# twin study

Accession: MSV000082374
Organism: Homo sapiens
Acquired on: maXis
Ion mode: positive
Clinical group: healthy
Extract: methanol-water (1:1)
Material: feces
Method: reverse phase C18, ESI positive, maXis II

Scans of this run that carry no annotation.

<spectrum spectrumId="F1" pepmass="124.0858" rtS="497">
<mass>83.0568 124.0861</mass>
<int>145 1000</int>
</spectrum>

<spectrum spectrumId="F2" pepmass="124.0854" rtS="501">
<mass>82.0653 83.0587 106.0624 107.0596 124.0859</mass>
<int>33 224 57 35 1000</int>
</spectrum>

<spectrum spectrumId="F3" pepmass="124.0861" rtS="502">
<mass>84.0438 124.0860</mass>
<int>35 1000</int>
</spectrum>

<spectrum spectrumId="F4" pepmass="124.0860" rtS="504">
<mass>83.0575 124.0852</mass>
<int>20 1000</int>
</spectrum>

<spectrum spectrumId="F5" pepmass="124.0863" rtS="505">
<mass>123.0942 123.9602 123.9986 124.0637 124.0856</mass>
<int>143 32 26 61 1000</int>
</spectrum>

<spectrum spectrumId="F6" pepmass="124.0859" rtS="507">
<mass>106.0592 124.0853</mass>
<int>40 1000</int>
</spectrum>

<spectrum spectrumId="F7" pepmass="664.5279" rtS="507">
<mass>81.0701 97.1028 252.2563 312.2851 326.3013 520.5067 521.5179 538.5220 539.5148 540.5204</mass>
<int>140 71 48 65 89 59 53 1000 214 66</int>
</spectrum>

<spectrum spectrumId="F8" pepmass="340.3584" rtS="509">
<mass>83.0798 88.0701 98.1057 100.0706 217.1598 230.1371 294.2290 303.3202 338.1646 340.3589</mass>
<int>65 56 53 65 65 62 94 109 88 1000</int>
</spectrum>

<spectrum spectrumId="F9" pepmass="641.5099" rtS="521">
<mass>121.1007 134.1026 135.1185 187.1395 254.1939 283.2605 377.2411 603.5430 638.5598 641.5161</mass>
<int>31 52 45 34 34 69 31 46 50 1000</int>
</spectrum>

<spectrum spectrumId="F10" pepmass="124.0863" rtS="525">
<mass>107.0616 124.0867</mass>
<int>110 1000</int>
</spectrum>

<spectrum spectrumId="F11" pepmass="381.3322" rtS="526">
<mass>174.1201 185.1086 186.1156 187.1224 199.1260 212.1261 213.1385 366.3128 379.3585 381.3314</mass>
<int>28 29 82 211 108 26 33 47 24 1000</int>
</spectrum>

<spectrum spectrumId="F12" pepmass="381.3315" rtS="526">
<mass>171.0914 172.0974 174.1196 185.1096 186.1165 187.1243 199.1162 200.1293 213.1402 381.3307</mass>
<int>30 31 41 44 64 235 24 36 27 1000</int>
</spectrum>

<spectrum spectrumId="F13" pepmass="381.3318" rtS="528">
<mass>102.0652 145.1049 182.0673 186.1156 187.1253 200.1231 236.1222 241.1741 343.2145 381.3316</mass>
<int>93 93 107 194 630 100 142 97 142 1000</int>
</spectrum>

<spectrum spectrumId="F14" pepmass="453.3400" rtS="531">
<mass>187.0376 188.0421 190.0869 205.0488 453.3380</mass>
<int>1000 65 66 61 652</int>
</spectrum>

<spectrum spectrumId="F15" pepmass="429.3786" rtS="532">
<mass>149.0999 163.1137 165.0917 166.0945 167.0720 177.0899 205.1284 207.1041 401.3432 429.3789</mass>
<int>71 116 550 61 76 68 57 58 51 1000</int>
</spectrum>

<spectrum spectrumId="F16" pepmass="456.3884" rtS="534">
<mass>120.0830 148.0738 149.0853 176.0742 190.0867 191.0961 453.3438 454.3268 454.3579 456.3880</mass>
<int>45 85 194 56 543 123 71 58 67 1000</int>
</spectrum>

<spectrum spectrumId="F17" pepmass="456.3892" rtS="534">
<mass>148.0763 149.0848 187.0396 190.0889 191.0880 453.3048 453.3404 454.3281 454.3568 456.3891</mass>
<int>61 48 79 203 31 24 67 22 27 1000</int>
</spectrum>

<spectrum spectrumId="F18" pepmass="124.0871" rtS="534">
<mass>83.0602 124.0882</mass>
<int>38 1000</int>
</spectrum>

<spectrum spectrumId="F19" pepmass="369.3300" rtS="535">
<mass>171.0987 186.1164 187.1244 188.1286 199.1263 200.1296 213.1404 354.3087 355.3132 369.3304</mass>
<int>69 95 521 30 170 39 62 39 30 1000</int>
</spectrum>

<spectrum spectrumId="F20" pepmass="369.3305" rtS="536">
<mass>171.0923 172.0999 186.1156 187.1246 188.1272 199.1234 200.1321 213.1385 354.3010 369.3305</mass>
<int>24 17 70 338 31 36 43 41 21 1000</int>
</spectrum>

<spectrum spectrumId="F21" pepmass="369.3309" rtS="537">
<mass>171.0926 172.1002 185.1094 186.1164 187.1244 188.1264 199.1253 213.1416 354.3069 369.3313</mass>
<int>14 18 14 33 138 14 36 11 14 1000</int>
</spectrum>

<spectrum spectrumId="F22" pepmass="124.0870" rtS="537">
<mass>83.0583 124.0873</mass>
<int>42 1000</int>
</spectrum>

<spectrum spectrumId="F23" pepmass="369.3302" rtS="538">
<mass>171.0933 172.0994 185.1091 186.1163 187.1241 188.1267 199.1291 200.1308 213.1420 369.3299</mass>
<int>24 36 18 49 224 30 20 31 22 1000</int>
</spectrum>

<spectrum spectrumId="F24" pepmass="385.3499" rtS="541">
<mass>93.0819 97.0642 98.0743 109.0617 143.0841 163.1178 235.2501 241.1962 367.3351 385.3512</mass>
<int>127 325 131 240 127 135 122 122 165 1000</int>
</spectrum>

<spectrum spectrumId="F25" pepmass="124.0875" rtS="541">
<mass>83.0629 84.0680 124.0877</mass>
<int>77 55 1000</int>
</spectrum>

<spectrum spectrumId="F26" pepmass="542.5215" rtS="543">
<mass>240.2773 252.2719 270.2826 272.2612 506.5052 524.5107 525.5148 526.5117 542.5201</mass>
<int>80 181 146 125 107 1000 356 41 177</int>
</spectrum>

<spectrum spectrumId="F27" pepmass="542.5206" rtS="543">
<mass>81.0690 240.2711 252.2693 270.2814 272.2608 506.5008 524.5103 525.5150 526.5150 542.5231</mass>
<int>45 45 131 157 83 75 1000 262 43 205</int>
</spectrum>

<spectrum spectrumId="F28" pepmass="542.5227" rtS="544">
<mass>252.2712 270.2812 272.2638 506.5072 524.5106 525.5136 526.5153 542.5222</mass>
<int>104 209 124 58 1000 304 47 283</int>
</spectrum>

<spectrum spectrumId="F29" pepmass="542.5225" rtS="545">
<mass>240.2704 252.2717 270.2825 272.2627 506.5064 524.5109 525.5163 526.5184 542.5222</mass>
<int>48 77 187 94 83 1000 309 58 214</int>
</spectrum>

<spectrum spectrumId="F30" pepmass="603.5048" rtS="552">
<mass>81.0730 130.1000 133.1001 163.1467 299.2572 302.2901 321.2434 321.7835 601.5036 603.5013</mass>
<int>37 21 27 25 31 28 146 25 34 1000</int>
</spectrum>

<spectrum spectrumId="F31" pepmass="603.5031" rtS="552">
<mass>157.1618 164.0889 171.1403 321.2426 321.2883 322.2447 323.2586 327.2389 489.3824 603.5032</mass>
<int>13 17 13 137 15 14 35 14 16 1000</int>
</spectrum>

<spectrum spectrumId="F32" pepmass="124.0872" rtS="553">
<mass>107.0713 124.0879</mass>
<int>34 1000</int>
</spectrum>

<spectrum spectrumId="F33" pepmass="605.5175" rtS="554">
<mass>100.1092 101.0683 115.0643 148.0888 321.2382 323.2628 603.3758 603.5028 603.6155 605.5197</mass>
<int>45 35 51 35 45 52 54 811 39 1000</int>
</spectrum>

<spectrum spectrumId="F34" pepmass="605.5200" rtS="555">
<mass>98.1080 149.1355 161.1316 163.0260 163.1395 321.2386 323.2548 603.3043 603.5062 605.5201</mass>
<int>80 62 62 68 89 86 119 89 824 1000</int>
</spectrum>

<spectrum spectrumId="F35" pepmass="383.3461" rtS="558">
<mass>186.1152 187.1251 188.1260 196.1001 197.1093 199.1221 200.1290 211.1255 381.3301 383.3453</mass>
<int>52 165 36 39 35 29 28 66 516 1000</int>
</spectrum>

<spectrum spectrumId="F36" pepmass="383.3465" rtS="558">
<mass>171.0925 186.1169 187.1259 188.1281 197.1116 199.1221 211.1236 213.1402 381.3324 383.3466</mass>
<int>24 38 153 24 21 42 54 22 200 1000</int>
</spectrum>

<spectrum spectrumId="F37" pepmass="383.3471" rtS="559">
<mass>171.0937 172.0993 186.1164 187.1248 188.1281 199.1262 211.1234 368.3218 381.3316 383.3470</mass>
<int>31 21 48 258 19 31 41 15 116 1000</int>
</spectrum>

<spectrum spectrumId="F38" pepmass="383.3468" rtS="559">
<mass>172.0993 185.1089 186.1153 187.1242 199.1261 211.1221 213.1391 368.3205 381.3312 383.3472</mass>
<int>13 17 27 144 21 14 16 14 85 1000</int>
</spectrum>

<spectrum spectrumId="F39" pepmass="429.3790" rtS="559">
<mass>83.0523 122.0705 135.0833 163.1128 165.0926 173.1372 177.0943 201.1294 373.3143 429.3817</mass>
<int>61 68 75 167 1000 66 94 59 54 649</int>
</spectrum>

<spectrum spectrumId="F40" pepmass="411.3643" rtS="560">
<mass>81.0539 83.0831 121.1047 128.0554 175.1411 255.1677 271.2086 275.2466 313.2843 411.3661</mass>
<int>126 152 122 93 83 83 79 79 99 1000</int>
</spectrum>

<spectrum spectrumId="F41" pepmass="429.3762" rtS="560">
<mass>163.1155 165.0923 166.0956 191.1052 205.1246 219.1396 289.2171 303.2299 317.2516 429.3782</mass>
<int>110 550 70 58 77 47 54 39 38 1000</int>
</spectrum>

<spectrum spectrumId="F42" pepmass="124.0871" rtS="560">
<mass>83.0618 124.0872</mass>
<int>79 1000</int>
</spectrum>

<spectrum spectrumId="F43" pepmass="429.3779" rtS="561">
<mass>149.0981 163.1131 165.0920 166.0930 177.0925 205.1221 219.1394 233.1599 401.3432 429.3778</mass>
<int>72 114 979 69 67 89 159 77 68 1000</int>
</spectrum>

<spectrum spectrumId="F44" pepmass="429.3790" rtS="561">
<mass>163.1147 165.0920 191.1064 205.1254 215.1482 219.1408 234.1632 401.3544 411.3717 429.3803</mass>
<int>124 1000 71 112 60 81 64 73 88 820</int>
</spectrum>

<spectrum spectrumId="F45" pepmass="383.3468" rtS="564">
<mass>171.0923 172.1004 185.1091 186.1163 187.1245 188.1278 199.1255 213.1396 368.3224 383.3466</mass>
<int>21 16 18 50 219 22 32 17 18 1000</int>
</spectrum>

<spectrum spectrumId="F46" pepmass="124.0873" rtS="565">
<mass>123.0926 124.0353 124.0869</mass>
<int>121 31 1000</int>
</spectrum>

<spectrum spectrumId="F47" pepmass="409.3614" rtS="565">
<mass>171.0935 172.1008 186.1156 187.1246 188.1234 199.1182 200.1392 213.1489 351.1600 409.3631</mass>
<int>34 20 67 256 28 27 24 35 21 1000</int>
</spectrum>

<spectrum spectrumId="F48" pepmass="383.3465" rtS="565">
<mass>171.0931 172.0994 185.1092 186.1160 187.1245 188.1269 199.1243 200.1330 213.1399 383.3465</mass>
<int>56 49 54 123 590 62 108 62 60 1000</int>
</spectrum>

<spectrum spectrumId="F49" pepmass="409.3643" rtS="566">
<mass>172.0974 185.1110 186.1149 187.1253 188.1220 197.1126 199.1232 200.1312 213.1395 409.3633</mass>
<int>15 13 69 158 14 15 28 21 28 1000</int>
</spectrum>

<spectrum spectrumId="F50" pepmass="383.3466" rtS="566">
<mass>171.0939 172.1015 173.1100 185.1087 186.1172 187.1244 188.1275 199.1260 200.1305 383.3465</mass>
<int>59 60 48 68 155 617 103 103 68 1000</int>
</spectrum>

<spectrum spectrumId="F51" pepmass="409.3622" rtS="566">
<mass>174.1163 185.1111 186.1178 187.1242 198.1119 199.1260 213.1416 394.3376 395.3454 409.3615</mass>
<int>18 24 52 145 19 31 51 21 19 1000</int>
</spectrum>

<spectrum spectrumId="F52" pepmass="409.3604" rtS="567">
<mass>172.0990 173.1090 186.1170 187.1237 188.1252 199.1258 200.1306 213.1390 394.3378 409.3619</mass>
<int>21 29 70 214 47 85 43 36 29 1000</int>
</spectrum>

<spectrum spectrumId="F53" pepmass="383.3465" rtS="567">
<mass>171.0911 172.0999 173.1078 185.1072 186.1167 187.1239 199.1243 200.1323 213.1412 383.3463</mass>
<int>35 87 58 64 129 413 86 69 50 1000</int>
</spectrum>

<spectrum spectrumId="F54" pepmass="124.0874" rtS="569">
<mass>82.0644 124.0871</mass>
<int>73 1000</int>
</spectrum>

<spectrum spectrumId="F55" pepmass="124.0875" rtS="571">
<mass>83.0597 124.0887</mass>
<int>86 1000</int>
</spectrum>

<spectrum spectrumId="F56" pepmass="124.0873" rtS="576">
<mass>83.0628 124.0872</mass>
<int>95 1000</int>
</spectrum>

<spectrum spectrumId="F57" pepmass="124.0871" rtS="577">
<mass>83.0586 124.0869</mass>
<int>60 1000</int>
</spectrum>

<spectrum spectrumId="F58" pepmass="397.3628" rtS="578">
<mass>123.0423 171.0943 172.1015 185.1052 186.1157 187.1247 200.1344 213.1393 395.1682 397.3625</mass>
<int>19 33 21 20 35 210 29 24 17 1000</int>
</spectrum>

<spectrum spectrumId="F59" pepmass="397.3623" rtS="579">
<mass>171.0926 172.0988 185.1082 186.1151 187.1239 188.1232 199.1230 213.1403 382.3392 397.3622</mass>
<int>19 14 19 24 184 10 54 15 16 1000</int>
</spectrum>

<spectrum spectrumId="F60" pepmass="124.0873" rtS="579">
<mass>123.0924 124.0373 124.0868 124.1995</mass>
<int>179 93 1000 22</int>
</spectrum>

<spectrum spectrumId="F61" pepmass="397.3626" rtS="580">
<mass>172.1018 185.1071 186.1154 187.1243 188.1291 199.1237 200.1308 213.1422 382.3382 397.3623</mass>
<int>22 22 45 168 29 41 24 30 16 1000</int>
</spectrum>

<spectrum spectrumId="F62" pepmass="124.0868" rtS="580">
<mass>83.0674 124.0860</mass>
<int>70 1000</int>
</spectrum>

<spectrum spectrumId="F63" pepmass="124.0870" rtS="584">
<mass>83.0586 107.0637 124.0882</mass>
<int>51 61 1000</int>
</spectrum>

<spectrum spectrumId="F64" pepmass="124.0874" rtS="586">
<mass>83.0554 124.0872</mass>
<int>73 1000</int>
</spectrum>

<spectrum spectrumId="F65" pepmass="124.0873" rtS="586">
<mass>83.0592 124.0882</mass>
<int>58 1000</int>
</spectrum>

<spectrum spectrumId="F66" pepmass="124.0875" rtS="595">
<mass>80.0496 83.0588 84.0773 107.0551 124.0880</mass>
<int>31 102 32 29 1000</int>
</spectrum>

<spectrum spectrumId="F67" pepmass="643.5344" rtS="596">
<mass>339.2994 340.3043 341.3011 473.3401 489.4080 596.4722 640.5640 640.5995 641.5978 643.5350</mass>
<int>32 26 33 26 30 26 32 55 32 1000</int>
</spectrum>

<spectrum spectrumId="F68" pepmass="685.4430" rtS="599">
<mass>95.0890 160.1012 177.0871 340.2992 629.4706 665.4457 682.5564 683.4669 683.6205 685.4432</mass>
<int>26 33 25 28 27 26 28 25 40 1000</int>
</spectrum>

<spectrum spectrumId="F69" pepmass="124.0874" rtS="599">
<mass>83.0576 84.0770 107.0587 124.0867</mass>
<int>90 25 43 1000</int>
</spectrum>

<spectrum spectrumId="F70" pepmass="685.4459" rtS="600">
<mass>95.0802 123.0552 252.8955 343.2386 436.9525 558.2963 617.5153 661.8745 682.6552 685.4438</mass>
<int>32 36 42 34 34 33 100 49 45 1000</int>
</spectrum>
